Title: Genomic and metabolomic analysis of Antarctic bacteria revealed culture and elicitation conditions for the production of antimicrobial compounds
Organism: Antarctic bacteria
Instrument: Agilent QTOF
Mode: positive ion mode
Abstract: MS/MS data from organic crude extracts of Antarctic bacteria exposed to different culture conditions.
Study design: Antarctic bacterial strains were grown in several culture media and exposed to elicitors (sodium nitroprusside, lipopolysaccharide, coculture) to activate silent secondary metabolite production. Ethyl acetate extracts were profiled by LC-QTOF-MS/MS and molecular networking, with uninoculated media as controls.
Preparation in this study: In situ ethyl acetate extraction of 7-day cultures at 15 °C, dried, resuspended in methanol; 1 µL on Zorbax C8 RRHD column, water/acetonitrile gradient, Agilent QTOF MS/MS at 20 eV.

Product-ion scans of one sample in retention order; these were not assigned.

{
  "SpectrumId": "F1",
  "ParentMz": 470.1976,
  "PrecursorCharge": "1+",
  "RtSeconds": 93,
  "mz": [108.973,148.017,194.023,194.983,195.008,196.008,213.017,280.058,281.045,281.085,282.054,284.041,299.066,300.058,366.100,378.098,385.087,386.104],
  "intensity": [0.106,0.041,0.187,0.147,1.000,0.047,0.629,0.031,0.352,0.076,0.033,0.056,0.163,0.079,0.040,0.023,0.110,0.081]
}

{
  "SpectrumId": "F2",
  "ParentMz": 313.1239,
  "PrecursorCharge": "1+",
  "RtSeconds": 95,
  "mz": [69.029,96.036,124.967,126.985,127.023,147.983,165.032,169.026,203.050,209.023,213.020,214.031,215.902,231.010,256.036,267.087,270.044,297.047],
  "intensity": [0.166,0.054,0.294,0.140,0.728,0.077,0.409,0.092,0.105,1.000,0.560,0.173,0.090,0.058,0.144,0.150,0.119,0.327]
}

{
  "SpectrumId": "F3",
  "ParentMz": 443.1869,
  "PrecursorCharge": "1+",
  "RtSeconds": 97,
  "mz": [57.030,108.978,126.995,167.015,168.016,170.998,172.982,187.015,188.010,195.006,213.018,253.048,281.055,299.057,339.085,340.082,357.143,385.092],
  "intensity": [0.158,0.122,0.043,0.259,0.149,0.071,0.059,0.077,0.074,0.595,0.405,1.000,0.096,0.253,0.287,0.069,0.045,0.097]
}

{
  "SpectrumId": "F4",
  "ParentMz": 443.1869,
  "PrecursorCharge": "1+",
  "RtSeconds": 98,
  "mz": [70.020,127.022,143.016,195.011,196.013,213.019,213.779,253.056,253.102,254.051,275.055,281.057,299.055,300.059,339.089,340.094,385.097,397.156],
  "intensity": [0.118,0.186,0.052,0.108,0.126,0.210,0.044,0.727,0.076,0.102,0.095,0.050,0.474,0.134,1.000,0.116,0.083,0.167]
}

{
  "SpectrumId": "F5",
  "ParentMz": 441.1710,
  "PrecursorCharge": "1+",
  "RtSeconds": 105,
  "mz": [158.924,164.995,195.014,213.014,214.019,226.945,251.010,251.035,252.046,259.112,261.046,268.100,275.020,284.084,292.031,299.056,337.076,400.062],
  "intensity": [0.221,0.096,0.183,0.301,0.144,0.121,0.108,0.778,0.084,0.068,0.053,0.064,0.084,0.110,0.106,1.000,0.372,0.078]
}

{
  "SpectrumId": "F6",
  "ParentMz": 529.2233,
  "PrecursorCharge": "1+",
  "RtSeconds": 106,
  "mz": [59.008,126.983,127.023,167.014,195.008,196.010,213.018,253.051,254.053,281.044,299.058,300.055,339.090,340.083,340.102,341.094,385.100,425.133],
  "intensity": [0.101,0.146,0.133,0.136,1.000,0.092,0.495,0.887,0.116,0.312,0.804,0.138,0.711,0.089,0.106,0.087,0.190,0.118]
}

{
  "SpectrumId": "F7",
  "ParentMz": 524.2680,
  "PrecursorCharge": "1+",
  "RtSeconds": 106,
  "mz": [68.990,69.992,86.998,127.025,128.027,145.034,155.017,173.025,241.053,259.060],
  "intensity": [0.278,0.041,0.045,1.000,0.082,0.049,0.226,0.049,0.025,0.050]
}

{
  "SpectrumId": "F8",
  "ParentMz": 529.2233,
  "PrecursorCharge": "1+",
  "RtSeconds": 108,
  "mz": [102.007,108.975,126.983,140.021,167.021,168.920,195.008,213.020,214.021,227.025,253.048,254.048,281.040,299.059,339.090,340.087,385.094,425.142],
  "intensity": [0.161,0.214,0.463,0.104,0.168,0.136,1.000,0.136,0.266,0.131,0.420,0.132,0.310,0.504,0.419,0.109,0.142,0.137]
}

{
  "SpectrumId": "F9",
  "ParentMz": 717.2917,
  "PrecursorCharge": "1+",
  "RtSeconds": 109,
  "mz": [281.041,355.077],
  "intensity": [1.000,0.780]
}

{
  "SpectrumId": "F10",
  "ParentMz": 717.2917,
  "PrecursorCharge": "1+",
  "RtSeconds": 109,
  "mz": [195.011,213.018,269.046,281.045,299.057,355.086,356.086,367.087,385.100,441.126,442.129,471.140,472.142,527.170,528.174,557.182,613.213,614.215],
  "intensity": [0.299,0.224,0.396,1.000,0.416,0.791,0.162,0.528,0.586,0.871,0.255,0.424,0.206,0.605,0.163,0.239,0.392,0.246]
}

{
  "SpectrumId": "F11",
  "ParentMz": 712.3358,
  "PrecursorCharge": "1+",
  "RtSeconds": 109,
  "mz": [68.991,143.018,155.016,211.043,229.055,241.051,259.059,345.102,401.122,431.133,487.171,591.228,677.274,678.280,679.282,680.281,695.284,696.288],
  "intensity": [0.110,1.000,0.264,0.112,0.089,0.057,0.194,0.077,0.144,0.131,0.083,0.085,0.961,0.556,0.056,0.057,0.153,0.136]
}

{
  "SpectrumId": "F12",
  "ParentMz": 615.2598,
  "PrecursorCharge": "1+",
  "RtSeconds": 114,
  "mz": [167.018,195.008,213.018,253.051,254.058,281.046,282.054,299.055,300.056,339.092,340.092,367.087,385.098,386.102,425.133,471.140,511.174,512.173],
  "intensity": [0.097,0.693,0.390,0.702,0.083,0.693,0.109,1.000,0.153,0.971,0.320,0.146,0.520,0.126,0.591,0.134,0.419,0.155]
}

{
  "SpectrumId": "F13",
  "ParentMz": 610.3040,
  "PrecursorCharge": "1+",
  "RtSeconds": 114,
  "mz": [68.992,127.025,128.028,146.036,155.019,173.024,231.073,241.052,259.063,317.108,317.121,345.102,489.185,575.234,576.240,577.247,593.248,594.248],
  "intensity": [0.138,1.000,0.095,0.029,0.070,0.044,0.041,0.051,0.029,0.038,0.033,0.057,0.066,0.605,0.212,0.052,0.099,0.032]
}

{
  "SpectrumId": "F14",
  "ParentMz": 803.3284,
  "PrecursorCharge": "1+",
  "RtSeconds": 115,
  "mz": [281.051,431.162,527.179,613.210,803.318],
  "intensity": [0.007,0.006,0.007,0.008,1.000]
}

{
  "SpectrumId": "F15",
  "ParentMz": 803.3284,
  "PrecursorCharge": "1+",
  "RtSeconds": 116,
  "mz": [269.045,281.045,299.055,300.060,355.088,367.082,385.089,441.128,442.129,471.134,527.168,528.167,557.180,613.214,643.230,699.263,700.255,803.318],
  "intensity": [0.139,0.131,0.160,0.052,0.083,0.120,0.080,0.242,0.057,0.107,0.220,0.058,0.065,0.142,0.081,0.082,0.089,1.000]
}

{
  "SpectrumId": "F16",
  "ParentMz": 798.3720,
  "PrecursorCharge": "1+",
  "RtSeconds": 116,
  "mz": [68.988,143.018,156.019,174.026,229.055,242.062,315.094,419.139,431.130,518.173,603.251,678.260,763.314,763.748,764.322,765.326,781.322,782.326],
  "intensity": [0.699,1.000,0.443,0.318,0.366,0.211,0.216,0.346,0.355,0.203,0.324,0.199,0.910,0.251,0.819,0.242,0.368,0.274]
}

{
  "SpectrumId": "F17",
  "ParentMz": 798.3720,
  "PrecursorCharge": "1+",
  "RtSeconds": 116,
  "mz": [68.991,86.997,117.004,143.020,155.018,156.021,173.027,182.028,185.026,211.039,212.049,229.047,229.060,241.056,259.066,315.085,557.190,614.153],
  "intensity": [1.000,0.053,0.041,0.309,0.535,0.153,0.031,0.044,0.052,0.075,0.032,0.093,0.104,0.047,0.038,0.029,0.042,0.030]
}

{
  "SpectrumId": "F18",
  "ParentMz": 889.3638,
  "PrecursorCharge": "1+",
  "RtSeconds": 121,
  "mz": [367.115,536.842,557.231,643.234,889.368],
  "intensity": [0.007,0.006,0.006,0.009,1.000]
}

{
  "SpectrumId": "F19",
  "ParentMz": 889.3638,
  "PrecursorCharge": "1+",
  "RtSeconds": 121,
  "mz": [213.054,281.076,367.110,441.151,441.178,527.191,889.370],
  "intensity": [0.006,0.009,0.007,0.008,0.010,0.018,1.000]
}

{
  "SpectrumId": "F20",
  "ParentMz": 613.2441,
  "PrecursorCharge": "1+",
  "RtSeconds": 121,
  "mz": [59.041,97.084,165.040,195.046,213.055,251.073,281.084,299.097,318.157,337.111,338.113,367.121,385.130,386.141,423.144,424.146,471.160,509.186],
  "intensity": [0.163,0.148,0.104,0.948,0.496,0.604,0.980,0.175,0.121,1.000,0.192,0.153,0.197,0.169,0.380,0.236,0.199,0.206]
}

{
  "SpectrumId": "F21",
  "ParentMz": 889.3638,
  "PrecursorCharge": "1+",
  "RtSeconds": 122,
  "mz": [185.074,281.037,299.052,426.208,440.229,441.129,451.223,452.223,452.503,463.217,773.298,871.302,884.765,889.367],
  "intensity": [0.064,0.038,0.029,0.046,0.058,0.050,0.025,0.263,0.027,0.038,0.050,0.031,0.007,1.000]
}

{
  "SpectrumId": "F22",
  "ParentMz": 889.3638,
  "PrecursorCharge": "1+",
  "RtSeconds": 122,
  "mz": [182.029,281.046,299.198,299.938,311.193,312.211,312.233,435.215,435.236,440.234,441.236,452.235,453.233,516.130,613.230,625.373,729.285,889.363],
  "intensity": [0.109,0.042,0.125,0.033,0.103,0.080,0.057,0.071,0.056,0.374,0.099,0.181,0.243,0.036,0.023,0.019,0.057,1.000]
}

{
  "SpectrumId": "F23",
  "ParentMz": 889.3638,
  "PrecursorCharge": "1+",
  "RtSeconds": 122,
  "mz": [68.988,109.054,177.069,299.206,300.205,311.201,311.239,312.203,355.086,379.178,434.202,452.238,471.141,527.169,527.236,643.245,857.422,889.360],
  "intensity": [0.256,0.155,0.101,0.911,0.361,1.000,0.107,0.117,0.095,0.124,0.130,0.109,0.204,0.156,0.114,0.094,0.131,0.778]
}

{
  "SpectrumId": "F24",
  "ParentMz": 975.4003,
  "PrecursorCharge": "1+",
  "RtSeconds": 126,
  "mz": [138.967,281.046,299.219,355.074,393.204,441.128,452.226,467.229,471.133,538.281,539.269,557.189,699.246,882.810,971.112,975.414],
  "intensity": [0.008,0.006,0.008,0.018,0.006,0.015,0.010,0.012,0.026,0.018,0.008,0.020,0.010,0.006,0.006,1.000]
}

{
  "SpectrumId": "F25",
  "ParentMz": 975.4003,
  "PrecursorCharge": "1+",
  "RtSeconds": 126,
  "mz": [325.216,376.088,413.115,440.235,441.113,441.223,453.120,467.240,471.140,538.269,539.276,598.683,729.273,736.585,787.299,916.309,973.494,975.414],
  "intensity": [0.043,0.008,0.007,0.009,0.010,0.008,0.017,0.008,0.012,0.096,0.059,0.008,0.018,0.011,0.020,0.009,0.009,1.000]
}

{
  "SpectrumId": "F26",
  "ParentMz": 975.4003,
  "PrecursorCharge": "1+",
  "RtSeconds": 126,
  "mz": [195.001,281.040,299.058,299.202,325.219,326.237,367.090,453.129,471.126,527.166,558.176,613.207,699.260,699.283,700.271,731.270,871.258,872.359],
  "intensity": [0.329,1.000,0.226,0.215,0.960,0.214,0.687,0.210,0.375,0.338,0.274,0.659,0.304,0.318,0.399,0.286,0.241,0.227]
}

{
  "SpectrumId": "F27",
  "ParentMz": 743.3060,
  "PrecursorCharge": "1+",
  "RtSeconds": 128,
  "mz": [313.076,327.118,367.080,368.088,381.092,485.152,571.100,605.513,639.217],
  "intensity": [1.000,0.762,0.393,0.435,0.243,0.879,0.411,0.273,0.744]
}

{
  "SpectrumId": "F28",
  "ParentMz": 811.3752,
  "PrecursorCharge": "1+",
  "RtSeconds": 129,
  "mz": [155.018,173.022,241.055,277.071,327.077,536.191,604.221,671.626,690.306,794.376,795.349,811.365],
  "intensity": [0.154,0.039,0.054,0.027,0.117,0.026,0.081,0.014,0.020,0.098,0.043,1.000]
}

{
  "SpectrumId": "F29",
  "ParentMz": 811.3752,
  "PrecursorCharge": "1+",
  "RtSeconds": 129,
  "mz": [68.993,86.999,155.021,156.022,173.032,195.014,284.151,367.088,385.107,453.123,471.129,475.551,539.173,557.177,625.204,639.378,711.252,729.274],
  "intensity": [1.000,0.050,0.364,0.344,0.204,0.181,0.067,0.140,0.104,0.316,0.054,0.054,0.218,0.114,0.094,0.082,0.215,0.085]
}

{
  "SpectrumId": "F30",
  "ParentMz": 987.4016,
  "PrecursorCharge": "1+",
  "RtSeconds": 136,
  "mz": [987.407],
  "intensity": [1.000]
}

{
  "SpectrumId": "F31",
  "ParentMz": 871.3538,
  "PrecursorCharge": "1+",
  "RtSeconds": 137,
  "mz": [151.019,151.035,281.049,299.046,338.075,367.079,471.129,557.180,577.879,681.449,753.148,868.625,871.352],
  "intensity": [0.014,0.006,0.015,0.010,0.006,0.008,0.008,0.008,0.007,0.008,0.011,0.005,1.000]
}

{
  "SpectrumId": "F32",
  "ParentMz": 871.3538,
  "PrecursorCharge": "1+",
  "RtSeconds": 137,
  "mz": [195.000,281.039,345.090,395.146,423.107,428.164,471.131,682.268,729.260,767.299,866.061,871.350],
  "intensity": [0.005,0.022,0.007,0.009,0.016,0.006,0.006,0.016,0.007,0.006,0.005,1.000]
}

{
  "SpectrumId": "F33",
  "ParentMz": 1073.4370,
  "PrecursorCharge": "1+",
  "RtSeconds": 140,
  "mz": [138.054,206.811,281.092,299.105,367.139,454.191,625.232,971.418,988.378,1073.445],
  "intensity": [0.006,0.006,0.007,0.008,0.009,0.007,0.005,0.007,0.007,1.000]
}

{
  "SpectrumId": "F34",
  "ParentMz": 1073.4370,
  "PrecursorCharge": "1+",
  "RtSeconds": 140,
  "mz": [105.055,139.056,367.138,368.127,407.198,539.200,539.238,625.229,815.352,1073.449],
  "intensity": [0.009,0.006,0.011,0.014,0.007,0.010,0.009,0.008,0.006,1.000]
}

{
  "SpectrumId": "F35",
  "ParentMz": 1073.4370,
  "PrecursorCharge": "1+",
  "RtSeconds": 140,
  "mz": [281.102,300.087,367.135,453.162,471.181,539.215,540.213,625.243,643.255,711.282,712.292,729.307,797.354,883.363,884.357,957.397,969.367,1073.447],
  "intensity": [0.036,0.017,0.051,0.048,0.019,0.052,0.029,0.046,0.027,0.021,0.017,0.021,0.017,0.021,0.017,0.025,0.021,1.000]
}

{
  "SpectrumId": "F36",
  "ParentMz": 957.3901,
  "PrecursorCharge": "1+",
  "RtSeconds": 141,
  "mz": [265.935,423.175,423.718,509.207,539.227,608.263,681.267,712.269,767.325,957.399],
  "intensity": [0.007,0.006,0.005,0.014,0.005,0.005,0.009,0.008,0.011,1.000]
}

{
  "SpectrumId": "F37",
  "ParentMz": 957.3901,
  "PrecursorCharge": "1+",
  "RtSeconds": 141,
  "mz": [213.064,385.135,480.340,556.275,576.256,595.233,682.964,729.294,731.277,951.369,954.208,957.394],
  "intensity": [0.008,0.005,0.006,0.009,0.006,0.008,0.005,0.008,0.010,0.006,0.007,1.000]
}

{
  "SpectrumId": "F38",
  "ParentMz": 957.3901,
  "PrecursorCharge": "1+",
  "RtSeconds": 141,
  "mz": [281.100,283.102,339.290,423.158,453.171,471.179,509.193,510.213,557.212,595.226,596.238,643.247,644.253,681.271,767.313,815.332,853.339,957.396],
  "intensity": [0.040,0.026,0.023,0.035,0.023,0.046,0.044,0.022,0.054,0.079,0.039,0.040,0.023,0.042,0.046,0.022,0.049,1.000]
}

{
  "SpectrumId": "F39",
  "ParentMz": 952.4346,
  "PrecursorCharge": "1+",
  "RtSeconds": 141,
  "mz": [69.032,144.076,155.069,241.105,259.110,327.146,401.188,402.191,431.185,487.211,517.232,585.282,604.253,849.373,917.396,918.400,935.397,952.445],
  "intensity": [0.077,0.022,0.083,0.090,0.029,0.028,0.034,0.029,0.041,0.026,0.078,0.024,0.017,0.033,0.013,0.016,0.025,1.000]
}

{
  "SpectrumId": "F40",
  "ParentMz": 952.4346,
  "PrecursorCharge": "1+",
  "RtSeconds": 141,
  "mz": [69.033,127.072,155.068,241.103,259.114,315.145,345.151,401.184,431.192,449.191,517.230,573.265,660.333,776.361,862.387,917.388,934.635,952.438],
  "intensity": [0.894,0.113,1.000,0.191,0.145,0.129,0.606,0.392,0.337,0.110,0.172,0.216,0.161,0.114,0.132,0.127,0.148,0.803]
}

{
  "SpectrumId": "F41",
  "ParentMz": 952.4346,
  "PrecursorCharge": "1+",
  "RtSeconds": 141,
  "mz": [69.034,70.036,127.076,155.070,156.074,173.078,241.107,242.114,259.116,277.122,327.139,345.150,345.167,431.189,449.209,544.594,905.604],
  "intensity": [0.740,0.063,0.027,1.000,0.156,0.039,0.094,0.028,0.076,0.022,0.070,0.027,0.028,0.061,0.025,0.026,0.040]
}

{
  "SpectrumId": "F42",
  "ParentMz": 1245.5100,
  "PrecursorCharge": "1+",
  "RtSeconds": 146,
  "mz": [385.141,557.206,752.502,1148.693,1238.091,1238.565,1242.087,1243.817,1245.509],
  "intensity": [0.019,0.005,0.013,0.049,0.012,0.009,0.029,0.009,1.000]
}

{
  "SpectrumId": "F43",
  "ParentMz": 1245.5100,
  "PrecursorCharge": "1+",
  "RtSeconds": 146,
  "mz": [226.111,281.098,465.392,625.245,626.182,729.293,901.382,909.466,970.381,987.403,1057.420,1073.434,1129.453,1245.516],
  "intensity": [0.012,0.018,0.008,0.037,0.050,0.020,0.027,0.041,0.028,0.028,0.035,0.007,0.018,1.000]
}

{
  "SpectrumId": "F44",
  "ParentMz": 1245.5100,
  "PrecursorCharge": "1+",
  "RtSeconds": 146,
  "mz": [138.054,140.076,288.186,367.134,430.907,453.195,539.194,557.207,625.178,625.260,711.284,712.250,729.303,799.316,969.359,969.401,1243.713,1245.506],
  "intensity": [0.094,0.026,0.043,0.079,0.040,0.026,0.035,0.029,0.024,0.039,0.052,0.028,0.032,0.052,0.041,0.045,0.034,1.000]
}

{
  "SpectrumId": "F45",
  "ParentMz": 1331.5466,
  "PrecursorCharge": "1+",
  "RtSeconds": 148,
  "mz": [453.159,471.192,539.215,883.344,1323.921,1331.562],
  "intensity": [0.005,0.007,0.005,0.006,0.007,1.000]
}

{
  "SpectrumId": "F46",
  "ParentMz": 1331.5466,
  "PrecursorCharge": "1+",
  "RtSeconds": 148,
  "mz": [195.062,260.109,281.102,367.135,453.176,539.218,539.236,557.215,625.247,626.230,644.263,712.290,729.289,797.315,901.364,919.874,1056.409,1331.560],
  "intensity": [0.013,0.013,0.031,0.014,0.027,0.012,0.010,0.008,0.024,0.009,0.008,0.017,0.011,0.018,0.013,0.012,0.012,1.000]
}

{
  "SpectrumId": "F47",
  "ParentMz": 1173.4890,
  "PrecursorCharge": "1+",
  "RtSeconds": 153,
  "mz": [253.140,299.134,453.189,573.253,725.349,897.371,897.415,1168.308,1173.483],
  "intensity": [0.009,0.021,0.024,0.009,0.013,0.013,0.021,0.020,1.000]
}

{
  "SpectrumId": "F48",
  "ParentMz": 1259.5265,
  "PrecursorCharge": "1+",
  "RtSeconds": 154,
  "mz": [901.343,1259.535],
  "intensity": [0.007,1.000]
}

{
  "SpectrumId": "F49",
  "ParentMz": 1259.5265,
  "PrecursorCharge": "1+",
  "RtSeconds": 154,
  "mz": [281.101,367.138,381.164,453.167,640.243,729.306,1068.445,1259.535],
  "intensity": [0.012,0.008,0.006,0.006,0.007,0.010,0.005,1.000]
}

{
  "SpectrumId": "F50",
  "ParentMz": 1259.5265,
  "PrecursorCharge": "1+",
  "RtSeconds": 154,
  "mz": [69.036,195.065,367.134,453.166,625.279,643.242,725.302,726.301,729.285,807.117,811.316,815.335,816.311,984.393,987.382,1069.483,1070.460,1259.534],
  "intensity": [0.017,0.020,0.021,0.020,0.014,0.011,0.015,0.013,0.014,0.019,0.019,0.019,0.018,0.012,0.012,0.018,0.017,1.000]
}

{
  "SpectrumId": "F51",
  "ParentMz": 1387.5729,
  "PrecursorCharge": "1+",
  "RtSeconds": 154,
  "mz": [359.192,767.315,1293.136,1340.906,1387.570],
  "intensity": [0.034,0.016,0.042,0.043,1.000]
}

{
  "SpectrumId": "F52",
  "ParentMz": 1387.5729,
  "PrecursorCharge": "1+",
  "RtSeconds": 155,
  "mz": [1025.396,1373.905,1387.589],
  "intensity": [0.043,0.033,1.000]
}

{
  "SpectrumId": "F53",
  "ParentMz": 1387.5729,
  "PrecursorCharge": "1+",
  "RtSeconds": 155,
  "mz": [539.205,541.222,557.246,711.278,767.316,901.373,987.422,1026.432,1387.574],
  "intensity": [0.086,0.086,0.032,0.097,0.048,0.050,0.059,0.081,1.000]
}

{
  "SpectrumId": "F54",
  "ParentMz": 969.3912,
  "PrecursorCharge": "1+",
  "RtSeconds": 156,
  "mz": [969.399,969.644],
  "intensity": [1.000,0.009]
}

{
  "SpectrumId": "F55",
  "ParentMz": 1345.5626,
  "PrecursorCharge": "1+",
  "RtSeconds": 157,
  "mz": [553.232,1155.451,1337.733,1338.086,1345.569],
  "intensity": [0.059,0.010,0.034,0.009,1.000]
}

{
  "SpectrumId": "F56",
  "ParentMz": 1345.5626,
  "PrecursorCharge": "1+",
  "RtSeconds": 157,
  "mz": [367.137,446.894,453.162,471.167,558.220,725.285,987.391,1155.500,1337.643,1338.004,1345.571],
  "intensity": [0.022,0.009,0.025,0.015,0.029,0.022,0.039,0.018,0.015,0.007,1.000]
}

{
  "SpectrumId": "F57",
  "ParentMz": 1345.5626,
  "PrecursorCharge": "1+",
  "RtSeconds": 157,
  "mz": [315.119,553.208,625.239,644.695,689.412,729.296,797.315,811.326,813.330,815.322,898.407,901.356,1069.498,1074.491,1206.807,1206.951,1337.585,1345.565],
  "intensity": [0.013,0.021,0.021,0.020,0.089,0.034,0.022,0.041,0.033,0.026,0.029,0.018,0.016,0.017,0.037,0.056,0.017,1.000]
}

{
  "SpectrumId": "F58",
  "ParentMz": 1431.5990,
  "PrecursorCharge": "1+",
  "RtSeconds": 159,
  "mz": [367.130,382.146,539.232,539.452,625.265,883.339,901.404,1155.448,1156.493,1331.567,1422.502,1427.736,1428.651,1431.604],
  "intensity": [0.029,0.008,0.022,0.012,0.008,0.016,0.009,0.015,0.006,0.007,0.010,0.007,0.016,1.000]
}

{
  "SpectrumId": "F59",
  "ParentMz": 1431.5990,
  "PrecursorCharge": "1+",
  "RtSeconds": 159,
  "mz": [195.061,281.092,367.128,367.151,381.158,453.167,539.207,625.271,639.256,729.304,797.298,815.306,898.395,901.335,983.401,1069.463,1328.540,1431.609],
  "intensity": [0.027,0.036,0.045,0.036,0.029,0.029,0.031,0.015,0.016,0.027,0.020,0.017,0.015,0.023,0.031,0.019,0.017,1.000]
}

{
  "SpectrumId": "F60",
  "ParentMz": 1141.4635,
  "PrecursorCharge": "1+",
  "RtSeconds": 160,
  "mz": [195.064,367.129,711.275,1141.476],
  "intensity": [0.008,0.006,0.007,1.000]
}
